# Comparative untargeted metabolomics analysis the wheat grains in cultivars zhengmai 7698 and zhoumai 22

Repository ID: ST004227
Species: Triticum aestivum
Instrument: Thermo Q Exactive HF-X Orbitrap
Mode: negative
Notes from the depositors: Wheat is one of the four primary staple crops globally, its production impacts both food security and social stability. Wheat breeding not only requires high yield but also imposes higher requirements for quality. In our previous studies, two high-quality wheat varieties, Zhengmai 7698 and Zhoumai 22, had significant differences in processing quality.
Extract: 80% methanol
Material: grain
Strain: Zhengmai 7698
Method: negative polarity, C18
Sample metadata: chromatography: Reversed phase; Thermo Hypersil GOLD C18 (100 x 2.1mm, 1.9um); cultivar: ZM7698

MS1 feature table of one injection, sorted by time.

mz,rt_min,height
209.1179,6.40,1.6e6
523.0396,6.40,1.3e6
273.0747,6.41,3.2e6
551.0348,6.41,2.8e6
477.0377,6.41,2.3e6
409.0487,6.41,2.0e6
436.9865,6.41,1.9e6
291.1968,6.41,1.7e6
448.9863,6.41,1.7e6
427.2339,6.41,1.5e6
465.0360,6.41,1.4e6
341.0619,6.42,6.0e6
251.0925,6.42,5.9e6
355.2107,6.42,4.1e6
179.1071,6.42,3.5e6
456.9927,6.42,2.2e6
601.0320,6.42,1.9e6
495.0458,6.42,1.2e6
296.9783,6.43,4.0e6
389.2913,6.43,1.7e6
487.3282,6.44,2.7e6
589.3237,6.44,2.1e6
567.3157,6.44,1.7e6
439.0385,6.45,1.1e6
344.9793,6.45,1.1e6
378.9824,6.45,1.1e6
195.1385,6.46,4.6e6
229.1444,6.46,3.3e6
223.1337,6.46,2.3e6
329.0985,6.46,2.1e6
251.1265,6.46,2.0e6
297.0472,6.46,1.9e6
298.9767,6.47,1.9e6
205.0866,6.47,1.5e6
475.0392,6.47,1.3e6
525.0368,6.47,1.1e6
597.0589,6.47,1.0e6
485.3123,6.48,6.1e6
249.0768,6.48,2.2e6
505.0303,6.48,1.2e6
426.9824,6.48,1.1e6
541.0112,6.48,1.1e6
177.0914,6.49,3.6e6
507.2615,6.49,3.2e6
419.0139,6.49,3.1e6
547.3497,6.49,2.8e6
553.3003,6.49,1.9e6
392.9800,6.49,1.8e6
444.9929,6.49,1.7e6
407.0333,6.49,1.6e6
585.0181,6.49,1.3e6
535.0016,6.49,1.2e6
547.0593,6.49,1.2e6
297.0162,6.49,1.0e6
239.0596,6.50,7.1e6
224.0271,6.50,1.7e6
512.9987,6.50,1.7e6
441.2476,6.50,1.3e6
373.2599,6.51,7.8e6
355.0007,6.51,4.6e6
619.0210,6.51,1.3e6
225.0250,6.51,1.2e6
561.0180,6.52,1.2e6
130.9915,6.52,1.1e6
359.2813,6.52,1.3e6
361.0287,6.52,1.1e6
501.0184,6.53,1.6e6
267.1968,6.53,1.2e6
577.0113,6.53,1.2e6
349.2000,6.53,1.2e6
661.0323,6.53,1.1e6
379.2106,6.54,7.6e6
311.1868,6.54,7.0e6
503.3231,6.54,6.7e6
333.1687,6.54,3.2e6
423.2872,6.54,1.8e6
447.1983,6.54,1.7e6
509.0053,6.54,1.7e6
571.3108,6.54,1.4e6
293.2126,6.54,1.0e6
359.2707,6.55,6.1e6
394.9762,6.55,2.8e6
330.9823,6.55,2.5e6
173.1176,6.55,1.4e6
643.0431,6.55,1.1e6
615.0066,6.55,1.0e6
237.1495,6.56,1.5e6
615.0493,6.56,1.2e6
402.9824,6.57,1.1e6
492.9920,6.57,1.0e6
373.0456,6.58,3.4e6
299.0258,6.58,1.4e6
514.9950,6.58,1.2e6
344.9790,6.58,1.2e6
289.1811,6.59,3.8e6
377.1586,6.59,3.1e6
445.1463,6.59,1.1e6
331.1530,6.60,4.1e6
353.2336,6.60,1.4e6
361.2866,6.60,1.3e6
380.9793,6.60,1.0e6
381.2263,6.61,5.6e6
255.0795,6.61,2.6e6
388.9861,6.61,1.8e6
449.2140,6.61,1.3e6
545.0444,6.61,1.0e6
325.2022,6.62,6.5e6
331.1894,6.62,4.2e6
209.1180,6.62,3.6e6
445.1825,6.62,3.5e6
347.1842,6.62,2.5e6
291.1968,6.62,1.8e6
185.1178,6.62,1.7e6
587.0146,6.62,1.6e6
633.0391,6.62,1.4e6
567.0082,6.62,1.2e6
265.1485,6.62,1.1e6
591.0287,6.62,1.0e6
513.1699,6.63,2.1e6
611.0364,6.63,1.5e6
581.1575,6.63,1.5e6
429.1509,6.63,1.3e6
575.0135,6.63,1.1e6
236.1053,6.64,8.1e6
361.1636,6.64,7.1e6
221.1545,6.64,6.7e6
220.1466,6.64,3.6e6
307.1165,6.64,1.3e6
533.0238,6.64,1.2e6
195.1385,6.65,4.0e6
239.1288,6.65,3.0e6
581.0259,6.65,1.1e6
515.1859,6.66,1.3e6
447.1986,6.67,2.1e6
293.2125,6.67,1.3e6
329.1737,6.68,5.0e6
443.1667,6.68,2.4e6
223.1338,6.68,1.8e6
437.2160,6.68,1.8e6
511.1543,6.68,1.5e6
301.1211,6.68,1.4e6
369.2284,6.69,4.8e6
549.0182,6.69,1.6e6
210.0768,6.70,1.3e6
505.3175,6.70,1.2e6
243.1602,6.71,4.5e6
583.0000,6.71,1.1e6
661.0322,6.71,1.0e6
675.0483,6.71,1.0e6
412.9669,6.72,8.1e6
459.2029,6.72,5.7e6
346.9754,6.72,1.8e6
287.1867,6.72,1.7e6
331.2493,6.73,3.4e6
384.1668,6.73,1.1e6
390.2402,6.77,3.0e6
227.1651,6.78,1.4e6
249.1496,6.80,1.8e6
499.2915,6.80,1.2e6
287.1266,6.81,2.3e6
295.1916,6.81,2.2e6
291.1605,6.82,2.6e6
361.2864,6.82,1.7e6
353.1138,6.84,2.5e6
443.0834,6.84,1.1e6
349.2154,6.85,1.3e6
417.2030,6.85,1.1e6
315.2542,6.86,1.6e6
365.2335,6.86,1.4e6
232.9841,6.87,2.4e6
343.2127,6.87,1.3e6
187.1334,6.88,1.6e6
267.1603,6.88,1.0e6
363.2180,6.89,1.2e6
433.2809,6.90,1.9e6
449.2137,6.91,7.8e6
517.2011,6.91,5.0e6
585.1890,6.91,3.3e6
653.1763,6.91,1.5e6
443.1966,6.91,1.3e6
371.1972,6.91,1.2e6
511.1844,6.91,1.1e6
397.1907,6.91,1.0e6
323.2229,6.92,1.2e6
721.1641,6.92,1.0e6
277.1422,6.93,1.8e6
193.0867,6.93,1.1e6
345.0318,6.93,1.1e6
251.1653,6.95,1.5e6
465.3045,6.97,1.1e6
501.3072,6.98,2.9e6
341.2699,6.98,2.7e6
569.2948,6.98,1.3e6
257.1759,7.01,2.2e6
279.1579,7.01,1.6e6
237.1166,7.02,1.1e6
380.2139,7.03,1.3e6
447.1984,7.04,1.6e6
333.2052,7.04,1.3e6
543.2969,7.05,6.6e6
462.9639,7.06,6.8e6
269.1314,7.06,1.3e6
271.1917,7.06,1.3e6
395.2054,7.06,1.2e6
487.3281,7.06,1.2e6
396.9721,7.06,1.1e6
313.0788,7.07,4.1e6
297.0472,7.07,2.5e6
314.0782,7.07,1.1e6
264.9906,7.10,2.3e6
225.0075,7.10,1.9e6
164.9265,7.10,1.5e6
396.2427,7.11,3.2e6
357.2650,7.11,1.9e6
336.2216,7.11,1.7e6
537.2713,7.11,1.1e6
293.1764,7.13,1.0e6
379.2105,7.17,6.2e6
277.1809,7.18,2.0e6
299.1630,7.18,1.4e6
288.0855,7.19,3.1e6
356.0730,7.19,2.1e6
367.1502,7.19,1.6e6
345.1684,7.19,1.2e6
334.0911,7.19,1.2e6
449.2139,7.20,2.9e6
335.2209,7.20,2.7e6
517.2012,7.20,1.7e6
282.9813,7.20,1.6e6
295.2279,7.20,1.5e6
585.1889,7.20,1.3e6
241.1808,7.20,1.2e6
287.2230,7.21,1.7e6
183.1384,7.21,1.1e6
277.1446,7.22,2.4e6
185.0777,7.22,1.6e6
343.2603,7.26,3.3e6
365.2698,7.27,4.6e6
596.3210,7.27,2.7e6
580.3262,7.27,2.0e6
433.2574,7.27,1.1e6
239.0672,7.30,1.1e6
247.1702,7.31,2.8e6
487.3069,7.33,2.6e6
289.1811,7.33,1.1e6
311.1842,7.34,5.6e6
271.1916,7.34,3.0e6
379.1716,7.34,2.0e6
293.1730,7.34,1.9e6
447.1593,7.34,1.1e6
356.2444,7.35,1.6e6
241.1808,7.35,1.2e6
347.2592,7.36,1.1e6
283.1529,7.37,1.3e6
360.2757,7.37,1.2e6
215.1649,7.38,1.8e6
387.2867,7.38,1.6e6
447.3119,7.38,1.1e6
160.9760,7.38,7.6e6
341.2698,7.40,1.0e6
315.2541,7.41,4.5e6
587.2845,7.41,1.2e6
383.2418,7.41,1.1e6
468.9705,7.44,4.8e6
512.9603,7.44,2.3e6
503.3019,7.44,1.5e6
257.2122,7.44,1.2e6
582.3417,7.46,1.2e6
304.9142,7.47,1.9e6
379.1715,7.47,1.8e6
447.1591,7.47,1.2e6
515.1466,7.47,1.1e6
468.2731,7.47,1.1e6
311.1842,7.48,6.1e6
475.2704,7.49,1.6e6
373.0453,7.49,2.4e6
415.2704,7.50,1.1e6
291.1968,7.51,6.1e6
429.1873,7.54,3.5e6
497.1752,7.54,2.1e6
565.1625,7.54,1.6e6
275.2019,7.55,3.6e6
235.1702,7.55,1.4e6
624.3136,7.56,1.2e6
556.3259,7.57,7.3e6
496.3048,7.57,3.5e6
363.2158,7.59,2.4e6
849.5144,7.61,6.1e6
857.5196,7.61,3.6e6
256.1919,7.61,2.2e6
471.3119,7.62,1.1e6
337.1999,7.63,2.2e6
362.2915,7.64,4.7e6
383.2418,7.65,1.8e6
315.2542,7.66,7.3e6
215.1649,7.66,1.4e6
473.3278,7.66,1.1e6
283.1916,7.66,1.1e6
358.2601,7.69,2.6e6
149.0086,7.70,7.9e6
285.2072,7.70,2.7e6
803.5650,7.70,2.5e6
166.0396,7.70,1.8e6
307.1894,7.70,1.7e6
475.3433,7.75,1.3e6
299.0261,7.75,1.3e6
833.5198,7.78,6.2e6
802.5613,7.78,5.3e6
361.1998,7.79,6.2e6
497.1748,7.79,1.1e6
397.1386,7.80,3.7e6
872.5643,7.81,1.2e6
806.5837,7.82,1.1e6
295.2192,7.83,1.5e6
381.2647,7.84,4.7e6
518.9673,7.84,3.5e6
295.1918,7.84,2.4e6
315.1943,7.84,2.3e6
744.5558,7.84,1.8e6
317.1733,7.84,1.3e6
379.2103,7.85,5.7e6
311.2229,7.85,3.7e6
562.9570,7.85,1.7e6
447.1978,7.85,1.7e6
567.1779,7.87,4.4e6
317.2097,7.87,1.8e6
741.5281,7.87,1.7e6
742.5391,7.87,1.4e6
771.1407,7.87,1.3e6
561.1609,7.87,1.1e6
353.1864,7.87,1.0e6
714.5534,7.88,8.1e6
804.5767,7.88,8.0e6
277.2172,7.88,7.1e6
499.1906,7.88,6.4e6
635.1656,7.88,2.7e6
379.1805,7.88,2.3e6
835.5228,7.88,2.0e6
703.1534,7.88,1.9e6
813.4911,7.88,1.8e6
858.5198,7.88,1.7e6
613.4449,7.88,1.1e6
839.1281,7.88,1.0e6
738.5010,7.89,3.0e6
321.2047,7.89,1.0e6
297.1529,7.90,6.2e6
276.1603,7.90,2.1e6
768.5332,7.90,2.1e6
583.3654,7.90,1.3e6
740.5248,7.91,3.7e6
760.5589,7.91,3.5e6
741.0612,7.91,1.8e6
299.2227,7.91,1.6e6
429.1871,7.91,1.5e6
339.2152,7.92,8.1e6
469.1101,7.92,7.7e6
121.0283,7.92,7.5e6
537.0978,7.92,6.1e6
715.5568,7.92,3.6e6
605.0855,7.92,3.5e6
395.1057,7.92,3.4e6
553.2853,7.92,2.2e6
801.5489,7.92,2.1e6
407.2028,7.92,2.0e6
463.0934,7.92,1.7e6
323.1067,7.92,1.6e6
199.1333,7.92,1.2e6
475.1905,7.92,1.1e6
809.0483,7.92,1.1e6
531.0809,7.92,1.1e6
283.2278,7.92,1.1e6
599.0689,7.92,1.0e6
673.0736,7.93,2.3e6
415.1293,7.96,1.4e6
804.4810,7.97,2.8e6
205.1593,7.97,1.0e6
279.1636,7.98,2.6e6
314.0588,7.98,1.2e6
483.3119,7.99,1.3e6
337.1998,8.00,4.0e6
405.1870,8.00,1.1e6
621.4284,8.01,1.2e6
721.3660,8.03,2.9e6
675.3603,8.04,2.2e6
178.9483,8.06,1.2e6
146.9966,8.07,2.8e6
784.9940,8.08,1.2e6
160.9759,8.09,8.0e6
333.2048,8.10,5.5e6
439.2855,8.10,1.8e6
401.1924,8.10,1.3e6
446.9060,8.13,7.3e6
220.1465,8.13,1.8e6
407.2027,8.15,6.0e6
475.1903,8.15,4.0e6
543.1779,8.15,2.9e6
353.2310,8.15,2.4e6
747.4123,8.15,2.0e6
611.1655,8.15,1.9e6
679.1532,8.15,1.3e6
